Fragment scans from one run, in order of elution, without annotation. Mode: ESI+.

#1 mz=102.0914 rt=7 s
          mz       I(rel)
-------------------------
     60.0425          100
     60.0788           23

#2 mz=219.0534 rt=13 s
          mz       I(rel)
-------------------------
     98.9695          100
    195.0051           69
    195.0420           57
    177.0322           56
    116.9789           51
    134.9876           48
    176.9947           26
    152.9979           16
    159.0214           13
     71.9489           12
     56.9641            9
    203.1304            7

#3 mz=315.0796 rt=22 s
          mz       I(rel)
-------------------------
    150.9763          100
    114.8924           30
    204.1216           24
    203.0574           16
    256.8496           13
    112.8952           12
    258.1094           11
    116.8903           10
    233.0138            8
    176.0667            6
    166.9487            5
    232.9800            5

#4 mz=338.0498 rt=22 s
          mz       I(rel)
-------------------------
    150.9770          100
    314.9784           73
    258.1228           37
    204.1273           35
    158.0387           23
    233.0436           21
    256.0944           20
    227.1087           18
    114.8920           17
    202.9715           17
    315.1174           16
    254.8508           15
    232.9794           14
    204.0577           13

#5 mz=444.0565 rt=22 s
          mz       I(rel)
-------------------------
    114.8926          100
    279.9023           97
    405.9591           85
    315.1187           84
    383.9846           77
    314.9859           70
    165.9670           58
    150.9778           42
    345.9489           39
    346.0397           39
    278.8981           38
    136.9362           37
    112.8949           28
    264.0417           26

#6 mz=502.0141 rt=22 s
          mz       I(rel)
-------------------------
    443.9222          100
    279.9083           43
    292.8673           34
    270.8447           33
    165.9662           31
    136.9401           31
    294.8693           27
    345.9806           25
    112.8969           23
    208.0243           19
    443.9093           19
    156.0437           18
    405.9554           18
    383.9705           15

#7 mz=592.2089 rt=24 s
          mz       I(rel)
-------------------------
    592.2088          100
    284.9715           28
    202.9678           15
    136.9389           10
    268.8299            9
    366.9766            8
    316.9215            7
    268.9978            6
    218.9424            5
    292.8734            4
    234.9157            4
    112.8953            4
    186.9958            4
    294.8718            3

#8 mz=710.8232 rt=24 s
          mz       I(rel)
-------------------------
    612.8469          100
    514.8739           73
    710.8240           69
    234.9168           58
    316.9189           52
    334.8924           50
    332.8918           48
    654.8315           45
    556.8577           44
    294.8728           42
    136.9392           41
    292.8745           37
    530.8427           37
    318.9190           36

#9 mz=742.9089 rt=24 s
          mz       I(rel)
-------------------------
    742.9106          100
    562.9281           68
    316.9208           68
    300.9460           52
    292.8755           50
    480.9275           50
    218.9419           42
    578.9072           42
    464.9530           39
    734.8400           31
    234.9155           30
    136.9391           29
    644.9324           26
    398.9251           25

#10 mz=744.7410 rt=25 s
          mz       I(rel)
-------------------------
    742.9073          100
    562.9291           96
    316.9209           87
    300.9452           81
    480.9266           59
    292.8746           52
    218.9427           50
    464.9530           47
    136.9396           39
    580.9063           34
    578.9033           33
    744.7397           30
    644.9246           29
    234.9157           29

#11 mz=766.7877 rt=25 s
          mz       I(rel)
-------------------------
    292.8747          100
    766.7894           91
    488.8289           84
    570.8319           74
    472.8551           64
    586.8029           62
    668.8156           56
    316.9179           55
    742.9064           43
    308.8502           40
    744.9062           40
    234.9163           39
    300.9462           36
    332.8940           28

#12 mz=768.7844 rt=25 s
          mz       I(rel)
-------------------------
    292.8745          100
    768.7863           99
    766.7825           95
    570.8281           70
    316.9185           65
    588.8054           65
    488.8282           56
    294.8748           55
    572.8302           55
    308.8499           44
    472.8521           43
    742.9156           37
    332.8946           36
    474.8544           35

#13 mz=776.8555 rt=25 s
          mz       I(rel)
-------------------------
    776.8572          100
    596.8753           56
    316.9201           50
    768.7802           39
    678.8795           35
    498.9006           33
    318.9188           32
    580.9013           31
    234.9165           28
    572.8253           27
    496.9040           24
    482.9262           23
    332.8933           22
    292.8739           21

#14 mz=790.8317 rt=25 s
          mz       I(rel)
-------------------------
    316.9191          100
    790.8304           97
    594.8771           83
    496.8992           75
    610.8529           68
    512.8731           54
    332.8936           50
    414.8954           45
    776.8544           43
    234.9166           39
    692.8541           32
    218.9425           26
    596.8748           25
    136.9386           24

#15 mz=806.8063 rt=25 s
          mz       I(rel)
-------------------------
    610.8506          100
    316.9193           92
    332.8924           80
    512.8750           77
    414.8988           63
    234.9169           61
    790.8340           56
    594.8768           53
    806.8013           51
    496.9002           43
    692.8514           33
    528.8502           30
    626.8303           30
    218.9433           28

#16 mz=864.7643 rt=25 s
          mz       I(rel)
-------------------------
    610.8516          100
    332.8956           98
    316.9192           91
    512.8732           90
    864.7643           69
    414.8960           67
    234.9164           61
    790.8366           53
    594.8776           52
    806.7984           39
    496.8945           34
    626.8188           33
    488.8305           32
    528.8502           31

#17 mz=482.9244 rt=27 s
          mz       I(rel)
-------------------------
    447.2491          100
    431.2817           15
    332.8945           11
    234.9191            7
    447.1398            6
    422.8886            6
    447.1789            5
    176.8747            5

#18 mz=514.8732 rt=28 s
          mz       I(rel)
-------------------------
    447.2496          100
    447.2906           34
    514.8712           33
    513.2349           33
    316.9177           30
    136.9391           30
    332.8918           26
    176.8738           25
    483.1897           24
    234.9172           23
    498.3123           19
    220.9403           16
    277.0866           16
    218.9422           16

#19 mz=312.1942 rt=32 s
          mz       I(rel)
-------------------------
    266.1500          100
    312.1918           51
    250.1763           22
    221.1185           10
    149.0219            9
    277.0877            8
    295.1919            8
    259.0806            5
    231.1765            5
    294.2104            4
    277.1347            4

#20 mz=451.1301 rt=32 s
          mz       I(rel)
-------------------------
    415.2115          100
    135.0802           33
    119.0848           20
    432.2373           12
    281.1374           11

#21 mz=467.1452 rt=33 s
          mz       I(rel)
-------------------------
    415.2115          100
    432.2350           17
    281.1368           12
    467.1439            9
    451.1319            9

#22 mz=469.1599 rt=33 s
          mz       I(rel)
-------------------------
    469.1635          100
    415.2105           91
    467.1497           28
    394.0874           17
    337.0272           12
    406.9574            8
    387.1774            7
    451.1599            7
    432.2491            7
    281.1393            7
    409.1604            6
    467.2501            5
    432.2275            5
    355.2620            5

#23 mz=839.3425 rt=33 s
          mz       I(rel)
-------------------------
    453.1680          100
    425.1364           29
    839.3403           12

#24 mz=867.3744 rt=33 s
          mz       I(rel)
-------------------------
    453.1660          100
    867.3688           24
    454.5569           13
    454.2444            5
    454.7221            4
    454.0581            4

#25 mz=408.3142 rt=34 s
          mz       I(rel)
-------------------------
    228.1946          100
    408.3123           74
    355.2623           56
    175.1466           50
    337.2568           48
    391.2820           42
    373.2675           40
    193.1589           38
    211.1682           37
    373.2906           22
    229.1778           19
    149.0216           17
    326.2092           16
    133.0995           16

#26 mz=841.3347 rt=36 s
          mz       I(rel)
-------------------------
    579.3495          100
    455.1681           81
    453.1664           58
    454.1697           46
    841.3470           20
    427.1364           19
    426.1388           13
    425.1333            7
    475.1497            6

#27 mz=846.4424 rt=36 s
          mz       I(rel)
-------------------------
    415.2108          100
    432.2373           47
    846.4418           28
    119.0853           12
    281.1384           10
    135.0801            4

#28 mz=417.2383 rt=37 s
          mz       I(rel)
-------------------------
    119.0850          100
    120.0884           70
    121.0915           18
    135.0802            7
    136.0823            4

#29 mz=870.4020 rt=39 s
          mz       I(rel)
-------------------------
    455.1692          100
    456.1715           76
    454.1713           37
    453.1674           18
    437.1932           11

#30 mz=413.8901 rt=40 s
          mz       I(rel)
-------------------------
    357.2773          100
    410.3265           18
    375.2889           10
    339.2672           10
    321.2565            4

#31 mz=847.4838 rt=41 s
          mz       I(rel)
-------------------------
    415.2112          100
    416.2155          100
    432.2378           41
    433.2419           41
    119.0855           13
    281.1381            7

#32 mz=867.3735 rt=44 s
          mz       I(rel)
-------------------------
    453.1669          100
    867.3722           24
    454.5577           11
    454.2452            4

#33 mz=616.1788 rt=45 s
          mz       I(rel)
-------------------------
    616.1769          100
    437.1930           16
    557.1622           15
    498.1474            2
    599.4345            1
    614.2128            1

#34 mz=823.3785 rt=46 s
          mz       I(rel)
-------------------------
    437.1934          100
    823.3798           37
    616.1768           23
    409.1736           11
    455.1677            5
    557.1624            4

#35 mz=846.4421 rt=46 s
          mz       I(rel)
-------------------------
    415.2108          100
    432.2380           31
    846.4437           15
    119.0849            9
    281.1377            6

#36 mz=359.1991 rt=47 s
          mz       I(rel)
-------------------------
    303.2322          100
    359.1978           51
    285.2206           15
    145.1000            7
    267.2094            6
    341.1777            5
    131.0837            4
    341.2075            4

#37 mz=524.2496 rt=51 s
          mz       I(rel)
-------------------------
    451.1644          100
    415.2118           88
    460.2701           75
    524.2555           18
    395.1009           16
    135.0803           12
    331.1311           11
    281.1399            9
    507.2310            8
    387.1966            8
    119.0847            6
    433.1574            6
    377.0935            5

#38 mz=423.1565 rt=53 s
          mz       I(rel)
-------------------------
    423.1560          100
    415.2113           82
    119.0849           12
    406.1632            9
    350.1001            9
    281.1385            6
    135.0792            5
    133.0635            4

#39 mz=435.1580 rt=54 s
          mz       I(rel)
-------------------------
    435.1570          100
    423.1550           25
    418.2215           12
    119.0851            4
    406.1650            3
    120.0880            3
    350.1025            2
    135.0798            2
    136.0824            2
    283.1461            2
    415.2103            1
    121.0940            1
    301.1537            1
    349.0918            1

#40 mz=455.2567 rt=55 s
          mz       I(rel)
-------------------------
    455.2549          100
    439.2000           89
     59.0619           31
    365.1368           13
    439.1535            8
    439.2481            7

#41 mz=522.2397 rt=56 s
          mz       I(rel)
-------------------------
    449.1494          100
    393.0862           37
    455.1686           17
    522.2392           13
    337.0242           10
    260.9926            5

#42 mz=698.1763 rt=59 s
          mz       I(rel)
-------------------------
    656.1693          100
    616.1770           77
    698.1792           49
    521.1386           11
    594.1689            9
    557.1627            8
    676.2368            5
    638.1586            5

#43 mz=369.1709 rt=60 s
          mz       I(rel)
-------------------------
    321.2396          100
    133.0642           21
    173.0966           20
    299.2606           16
    219.1008           11
    299.2236            4

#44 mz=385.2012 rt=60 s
          mz       I(rel)
-------------------------
    133.0639          100
    381.1078           31
    251.1270           30
    321.2424           20
    381.1327            7
    369.2610            5
    235.1333            5

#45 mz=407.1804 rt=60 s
          mz       I(rel)
-------------------------
    407.1824          100
    133.0645           24
    381.1144           21
    385.2939           18
    251.1293           12
    385.2141           10
    347.0199            8
    385.2418            7
    283.1588            6
    368.2812            3
    173.0920            3
    385.3360            2
    351.0920            2
    174.0648            1

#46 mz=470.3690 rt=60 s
          mz       I(rel)
-------------------------
    407.1783          100
    419.3163           99
    450.2149           84
    433.1745           78
    453.3383           66
    450.2881           57
    436.3453           50
    405.1628           47
    436.1638           46
    184.0731           38
    349.0957           36
    401.3028           31
    407.1247           25
    299.2724           24

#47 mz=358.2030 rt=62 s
          mz       I(rel)
-------------------------
    341.0935          100
    358.1977           78
     59.0627           29
    274.9725           22
    149.0230           21
    205.0859           19
    292.9849           13
    152.0602           11
    133.0679            7
    247.0483            5

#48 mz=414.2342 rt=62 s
          mz       I(rel)
-------------------------
    263.1272          100
    397.2006           55
    414.2346           50
    119.0842           39
    315.1324           22
    388.2125           19
    371.1969           18
    133.0652           15
    135.0796           11
     95.0489           10
    247.1335            7
    388.2843            6
    129.0545            5
    175.0123            4

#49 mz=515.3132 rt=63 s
          mz       I(rel)
-------------------------
    515.3107          100
    502.3148          100
    457.2549           22
     59.0615           19
    263.1293           12
    439.2456           12
    261.1118           11
    397.1998            7
    161.1324            5
    456.2203            4
    415.2159            4

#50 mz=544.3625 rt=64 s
          mz       I(rel)
-------------------------
    542.3210          100
    184.0720           29
    544.3611           28
    525.1761           10
     88.1123           10
    524.3102            8
    515.3159            8
    469.1174            7
    542.4234            4

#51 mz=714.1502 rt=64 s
          mz       I(rel)
-------------------------
    672.1400          100
    714.1503           61
    610.1422           18
    544.3447           10
    542.3196            8
    690.1447            5
    654.1310            5

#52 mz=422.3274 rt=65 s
          mz       I(rel)
-------------------------
    419.1801          100
    422.3238           54
    372.3064           25
    401.3008           22
    401.3325            8
    234.1198            8
    419.2130            7
    419.3174            7
    419.2841            5

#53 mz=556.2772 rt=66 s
          mz       I(rel)
-------------------------
    556.2807          100
    520.3350           96
    184.0725           38
    518.3236           33
    497.2078           20
    503.2322           18
    371.2261            7
    502.3198            7

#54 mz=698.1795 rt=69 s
          mz       I(rel)
-------------------------
    616.1769          100
    656.1685           63
    698.1785           32
    557.1635            9
    594.1670            7
    521.1382            7
    676.2346            5

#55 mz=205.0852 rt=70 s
          mz       I(rel)
-------------------------
    149.0212          100
    149.0341           26
    167.0370           11

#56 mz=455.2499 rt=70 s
          mz       I(rel)
-------------------------
     59.0616          100
    435.1555           87
    455.2484           49
     59.0728           15
    435.1902           11

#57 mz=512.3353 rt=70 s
          mz       I(rel)
-------------------------
    496.3278          100
    512.3302           68
    184.0707           31
    185.0740            9
    478.3217            7
    186.0755            6
    104.1062            4

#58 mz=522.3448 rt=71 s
          mz       I(rel)
-------------------------
    522.3447          100
    184.0726           48
    516.3058           42
    457.2308           25
    185.0755           22
    186.0768           14
    512.3342            7
    496.3270            5
    504.3369            4
    311.2579            3
    124.9997            2

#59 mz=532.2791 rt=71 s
          mz       I(rel)
-------------------------
    522.3439          100
    532.2780           62
    184.0719           46
    516.3019           24
    185.0750           20
    186.0772           15
    473.2035           12
    457.2305           10
    504.3373            5

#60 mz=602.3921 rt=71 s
          mz       I(rel)
-------------------------
    582.2952          100
    544.3394           83
    184.0717           31
    523.2210           27
    558.2960           26
    602.3901            9
    499.2209            7
    526.3306            4

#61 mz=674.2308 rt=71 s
          mz       I(rel)
-------------------------
    614.1818          100
    544.3396           71
    616.1799           55
    582.2935           32
    184.0725           26
    558.2952           12
    674.2308           11
    523.2234           10
    602.3265            5
    602.3973            4
    499.2175            4

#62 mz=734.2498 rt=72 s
          mz       I(rel)
-------------------------
    616.1762          100
    614.1802           48
    674.2299           23
    544.3389           11
    734.2512            6
    582.2966            5
    674.5021            5

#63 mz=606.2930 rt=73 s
          mz       I(rel)
-------------------------
    590.3200          100
    606.2938           70
    531.2476           58
    546.3462           17
    547.2216           15
    494.3222            6
    407.2546            5

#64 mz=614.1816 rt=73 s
          mz       I(rel)
-------------------------
    614.1804          100
    606.2954           74
    590.3215           68
    531.2474           38
    547.2233           23
    546.3445           12
    555.1673            9
    407.2552            4

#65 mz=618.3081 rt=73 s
          mz       I(rel)
-------------------------
    618.3062          100
    614.1790           86
    606.2940           39
    590.3221           24
    555.1647           19
    559.1667           17
    558.2874           15
    531.2444           12
    547.2233           11
    546.3499            8
    502.2574            6
    337.2026            6
    496.1433            4
    558.1567            4

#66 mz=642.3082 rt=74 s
          mz       I(rel)
-------------------------
    618.1802          100
    642.3065           94
    618.3077           44
    614.1807           18
    582.2831           18
    559.1671           14
    606.2950           10
    558.2847            8
    343.1943            7
    526.2580            7
    590.3217            5
    502.2600            5
    337.2028            4
    555.1664            4

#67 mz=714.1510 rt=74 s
          mz       I(rel)
-------------------------
    642.3080          100
    618.1807           49
    672.1405           44
    582.2857           39
    714.1478           32
    618.3057           24
    343.1923           17
    614.1786           15
    526.2612           12
    610.1397           11
    678.2452            8
    559.1721            7
    479.1844            7
    523.2167            7

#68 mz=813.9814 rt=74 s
          mz       I(rel)
-------------------------
    672.1378          100
    642.3055           84
    714.1511           60
    618.1796           50
    542.3237           29
    582.2931           26
    618.3038           25
    566.3185           23
    610.1455           19
    614.1818           18
    544.3370           16
    642.3401           15
    678.2339           14
    520.3407           12

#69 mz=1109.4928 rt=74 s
          mz       I(rel)
-------------------------
   1037.6576          100
   1109.4960           36
    566.3206           18
    544.3405           11
    494.3236            9

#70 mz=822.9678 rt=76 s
          mz       I(rel)
-------------------------
    566.3219          100
    507.2508           58
    648.3224           11
    521.3422            6

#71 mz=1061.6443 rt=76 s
          mz       I(rel)
-------------------------
   1061.6575          100
    542.3223           12
    566.3227           12
    507.2453            7
    483.2451            2
   1022.5253            1
    544.3381            1
    526.3262            1
    520.3391            1
    648.3113            1
    582.2990            1
    823.5887            1
    559.2985            1
    823.4821            1

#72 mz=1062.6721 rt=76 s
          mz       I(rel)
-------------------------
   1062.6606          100
    542.3203           28
    520.3414           10
    544.3397            9
    543.3243            7
    483.2495            5
    566.3229            3
   1039.6720            3
    822.9836            2
    184.0718            2
   1040.6938            1
    521.3411            1
    507.2480            1
    568.3409            1

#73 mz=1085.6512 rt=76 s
          mz       I(rel)
-------------------------
   1063.6753          100
   1085.6578           99
    544.3411           22
    520.3415           20
    542.3226            7
    566.3213            7

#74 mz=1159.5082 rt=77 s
          mz       I(rel)
-------------------------
   1159.5135          100
   1087.6748           53
    544.3405           14
    616.1791            3

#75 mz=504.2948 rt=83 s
          mz       I(rel)
-------------------------
    504.2989          100
    363.2791           24
    486.2882           13
    361.2728            5
    445.2302            5
    362.2762            4
    330.2737            2
    271.2319            2
    461.2585            2
    487.2026            2
    203.1775            2
    289.2387            1
    362.1156            1
    332.2931            1

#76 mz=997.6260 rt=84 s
          mz       I(rel)
-------------------------
    520.3401          100
    997.6251           41
    184.0729           27
    544.3392           18
    496.3386            8
    526.3288            7

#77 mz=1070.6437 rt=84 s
          mz       I(rel)
-------------------------
    520.3395          100
    997.6268           44
    544.3395           13
    545.3409            9
    496.3390            8

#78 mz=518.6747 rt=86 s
          mz       I(rel)
-------------------------
    459.2474          100
    508.3380           65
    313.2715           42
    146.9802           34
    184.0728           17
    496.3357            7
    490.3319            6
    473.1977            4

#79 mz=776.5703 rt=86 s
          mz       I(rel)
-------------------------
    776.5717          100
    523.3476           29
    591.3575           11
    133.0849            4
    184.0726            2
    505.3379            2
    177.1111            2
    616.1784            2
    186.0774            2
    759.5452            1
    520.3379            1

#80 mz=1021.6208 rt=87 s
          mz       I(rel)
-------------------------
    520.3393          100
   1021.6243           77
    776.5723           55
    544.3393           24
    591.3576            6

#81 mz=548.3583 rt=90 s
          mz       I(rel)
-------------------------
    548.3615          100
    534.2948           54
    184.0724           20
    475.2207           13
    185.0752            8
    530.3509            6
    186.0775            5

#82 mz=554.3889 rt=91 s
          mz       I(rel)
-------------------------
    496.3404          100
    184.0728           42
    548.3607           33
    554.3929           10
    478.3302            4

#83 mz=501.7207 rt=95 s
          mz       I(rel)
-------------------------
    498.3443          100
    184.0729           32
    480.3328           15
    185.0754           15
    186.0762           12

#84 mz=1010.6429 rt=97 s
          mz       I(rel)
-------------------------
    991.6704          100
    496.3388           55
   1010.6444           10
    478.3275            6

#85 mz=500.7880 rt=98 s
          mz       I(rel)
-------------------------
    186.0777          100
    184.0728           59
    187.0808           55
    185.0771           46
    483.3395           38
    482.3391           33
    498.3544           22
    442.2709           21
    127.0021           18
    126.0039           17
    188.0827           14
    104.1027            8
    124.9976            8
     86.1008            7

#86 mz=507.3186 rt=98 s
          mz       I(rel)
-------------------------
    496.3393          100
    459.2487           27
    184.0721           21
    478.3297           16
    500.3480           13
    104.1071            8
    497.3427            7
    313.2718            6

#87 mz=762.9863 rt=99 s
          mz       I(rel)
-------------------------
    762.9799          100
    512.4148           41
    327.2012           19
    104.1069           10
    515.3132            9
    478.3289            9
    507.3242            7
    496.3396            6
    495.3894            5
    534.2939            5
    515.8134            4
    616.1752            3
    510.3590            2
    507.8232            2

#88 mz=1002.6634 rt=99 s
          mz       I(rel)
-------------------------
    991.6702          100
   1002.6592           58
    762.9793           54
    763.4811           33
    992.6717           28
    496.3382           27
    518.3201           15
    515.3112            5

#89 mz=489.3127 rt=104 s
          mz       I(rel)
-------------------------
    489.3187          100
    454.2933           23
    313.2734           18
    436.2832            6
    393.2417            2
    282.2793            1

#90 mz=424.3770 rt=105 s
          mz       I(rel)
-------------------------
    239.1482          100
    407.3353           45
    133.0850           24
    325.3579           15
     89.0598           12
    177.1110            6

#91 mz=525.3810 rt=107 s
          mz       I(rel)
-------------------------
    184.0726          100
    522.3546           29
    504.3428           20
    507.3535           12
    186.0768           12
    185.0753           10
    124.9993           10
    339.2891            8
    104.1065            5

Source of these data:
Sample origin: Mus musculus
Run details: material: plasma; time: 10 months; treatment: maternal Mediterranean high-fat diet, no BPA
Data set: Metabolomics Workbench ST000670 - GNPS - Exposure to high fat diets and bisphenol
